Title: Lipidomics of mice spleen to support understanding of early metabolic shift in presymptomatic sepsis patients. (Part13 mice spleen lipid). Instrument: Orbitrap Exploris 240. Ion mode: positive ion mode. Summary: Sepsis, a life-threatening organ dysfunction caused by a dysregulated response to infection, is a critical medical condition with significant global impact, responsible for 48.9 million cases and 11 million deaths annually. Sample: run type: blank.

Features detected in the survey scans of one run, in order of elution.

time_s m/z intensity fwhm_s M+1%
794 228.105 1.6e5 648 -
795 1096.563 2.1e5 4 -
795 802.089 2.1e5 8 -
795 880.857 1.9e5 5 -
797 952.702 2.2e5 8 -
799 856.379 2.3e5 7 -
799 879.777 2.2e5 6 -
801 203.086 2.3e5 31 -
801 1082.054 2.3e5 5 -
801 908.670 2.3e5 6 -
801 837.286 2.3e5 5 225
803 974.325 2.2e5 8 -
803 812.710 2.2e5 3 -
803 785.248 2.1e5 6 71
803 777.130 2.0e5 4 -
803 866.515 1.9e5 5 -
803 778.579 2.3e5 5 -
803 1242.168 2.3e5 5 -
803 853.469 2.2e5 7 -
804 733.979 2.0e5 6 -
804 717.540 1.9e5 5 -
805 1227.907 2.1e5 8 -
805 350.892 1.8e5 46 -
805 369.429 1.8e5 10 -
805 853.136 2.3e5 5 -
805 843.461 1.7e5 3 114
805 864.527 1.5e5 5 -
805 809.375 1.4e5 5 -
805 875.522 1.3e5 3 -
806 1256.930 2.3e5 5 -
806 1299.958 2.2e5 3 116
806 1169.365 2.0e5 5 -
806 750.849 1.9e5 6 -
806 796.478 1.8e5 4 -
806 758.999 1.8e5 6 -
806 841.622 1.8e5 9 -
806 716.437 1.8e5 457 -
806 916.083 1.8e5 3 -
806 750.706 1.8e5 8 -
806 742.127 1.7e5 4 -
806 1285.699 1.7e5 6 -
806 759.141 1.7e5 5 -
806 739.886 1.7e5 3 -
806 853.806 1.3e5 4 -
806 624.640 1.1e5 7 -
806 214.918 1.0e5 45 -
806 788.478 1.7e5 3 -
806 1314.971 1.5e5 5 -
806 882.827 1.3e5 4 -
807 767.432 2.2e5 5 -
807 1055.585 2.0e5 5 -
807 1067.392 2.0e5 4 -
807 767.145 1.9e5 5 -
807 872.484 1.9e5 4 107
807 1078.199 1.9e5 6 -
807 1054.982 1.6e5 4 68
807 1299.710 1.3e5 3 157
807 882.156 1.3e5 5 -
807 926.685 1.1e5 8 -
807 775.295 9.8e4 3 -
808 892.165 2.3e5 7 -
808 911.345 2.3e5 4 -
808 1090.407 2.1e5 5 -
808 1343.741 2.1e5 5 -
808 891.996 2.0e5 5 97
808 1358.252 1.4e5 5 99
808 413.266 1.1e5 9 -
808 226.159 8.0e4 3 -
808 792.164 2.0e5 4 -
808 767.003 1.8e5 4 -
808 1373.014 1.7e5 4 -
808 1372.764 1.5e5 3 -
808 1089.807 1.4e5 7 -
808 758.567 1.3e5 5 -
808 1194.817 1.1e5 22 -
809 1101.616 2.3e5 5 -
809 930.859 2.2e5 4 -
809 800.596 2.2e5 3 -
809 784.017 2.1e5 5 -
809 668.618 2.1e5 45 -
809 1358.001 1.8e5 5 -
809 767.289 1.7e5 5 -
809 338.342 1.7e5 16 -
809 808.603 1.6e5 7 -
809 1343.490 1.6e5 3 -
809 1079.000 1.4e5 3 -
809 1101.417 1.3e5 5 -
809 936.749 1.3e5 38 86
809 1035.826 1.2e5 6 -
809 911.847 1.0e5 3 -
809 1113.025 9.8e4 3 -
809 550.628 9.5e4 47 -
809 1387.275 8.9e4 5 -
809 800.744 8.0e4 3 -
809 377.326 6.9e4 88 -
810 1125.033 2.3e5 5 -
810 1102.017 2.1e5 5 -
810 1124.832 1.7e5 8 -
810 931.028 1.7e5 5 -
810 800.315 1.7e5 5 -
810 1125.433 1.7e5 4 -
810 931.193 1.2e5 3 -
810 1387.524 1.2e5 3 -
810 419.316 1.2e5 14 -
810 993.741 1.2e5 6 -
810 1401.535 1.1e5 5 117
810 868.645 9.7e4 23 -
810 549.416 9.5e4 20 -
810 571.431 9.3e4 9 -
810 817.275 9.2e4 9 -
810 940.200 9.0e4 3 -
810 1160.460 7.9e4 5 -
810 729.497 6.7e4 38 -
810 1113.625 2.2e5 3 -
810 964.780 2.1e5 28 72
810 1090.008 2.1e5 6 -
810 1102.218 2.0e5 4 -
810 940.365 2.0e5 4 121
810 825.329 1.7e5 3 -
810 1136.440 1.7e5 5 -
810 921.018 1.7e5 6 108
810 1416.294 1.4e5 3 -
810 911.512 1.3e5 5 -
810 920.852 1.2e5 4 154
810 979.227 1.1e5 3 -
810 772.568 1.1e5 5 -
810 808.891 1.0e5 6 -
810 646.473 1.0e5 16 -
810 740.222 8.5e4 8 -
810 1430.805 7.6e4 3 -
811 1148.450 2.2e5 4 -
811 983.258 2.2e5 3 -
811 950.039 2.2e5 4 -
811 1159.858 2.0e5 4 -
811 808.748 2.0e5 4 -
811 969.387 1.9e5 3 106
811 1148.250 1.5e5 5 -
811 800.456 1.5e5 5 -
811 950.374 1.5e5 4 -
811 817.182 1.4e5 3 -
811 1136.239 1.4e5 3 -
811 1159.658 1.4e5 5 -
811 960.211 1.2e5 5 -
811 590.551 1.2e5 13 -
811 1401.784 1.2e5 4 -
811 817.468 1.1e5 3 -
811 475.414 1.0e5 13 -
811 817.039 1.0e5 4 -
811 959.547 9.9e4 3 147
811 809.036 8.7e4 6 -
811 716.522 8.2e4 7 -
811 464.431 8.0e4 12 -
812 752.564 1.9e5 51 -
812 950.206 1.9e5 7 -
812 841.915 1.7e5 3 -
812 720.537 1.2e5 9 -
812 1171.466 1.2e5 3 -
812 969.889 1.2e5 3 -
812 850.207 8.7e4 6 -
812 521.829 7.5e4 5 -
812 688.521 6.6e4 5 -
812 841.771 2.0e5 4 -
812 576.535 1.7e5 14 -
812 858.497 1.5e5 4 -
812 1148.050 1.5e5 3 -
812 1206.293 1.5e5 5 52
812 989.068 1.4e5 3 -
812 1160.059 1.2e5 5 -
812 979.764 1.0e5 17 -
812 979.563 9.6e4 3 -
812 998.575 9.4e4 4 -
812 1183.076 8.4e4 5 -
812 553.459 6.8e4 5 -
812 842.201 6.8e4 4 -
813 1171.267 1.5e5 4 -
813 1217.900 1.1e5 3 -
813 850.631 1.1e5 3 -
813 1195.085 1.1e5 3 -
813 875.652 1.1e5 8 -
813 499.314 1.1e5 20 -
813 979.061 9.6e4 3 120
813 520.436 9.3e4 19 -
813 768.073 7.8e4 3 -
813 950.728 7.8e4 10 -
813 898.668 6.7e4 7 -
814 1206.492 2.0e5 3 -
814 1008.248 1.8e5 3 -
814 1229.512 1.5e5 5 -
814 282.905 1.4e5 52 -
814 1171.669 1.4e5 5 -
814 1020.844 1.1e5 30 -
814 1027.763 9.3e4 4 -
814 1148.648 8.0e4 3 -
814 584.357 7.5e4 5 -
814 261.131 6.0e4 12 -
814 782.584 1.4e5 8 -
814 570.435 1.2e5 12 -
814 789.578 1.0e5 10 -
814 980.595 1.0e5 84 -
814 908.551 9.9e4 44 -
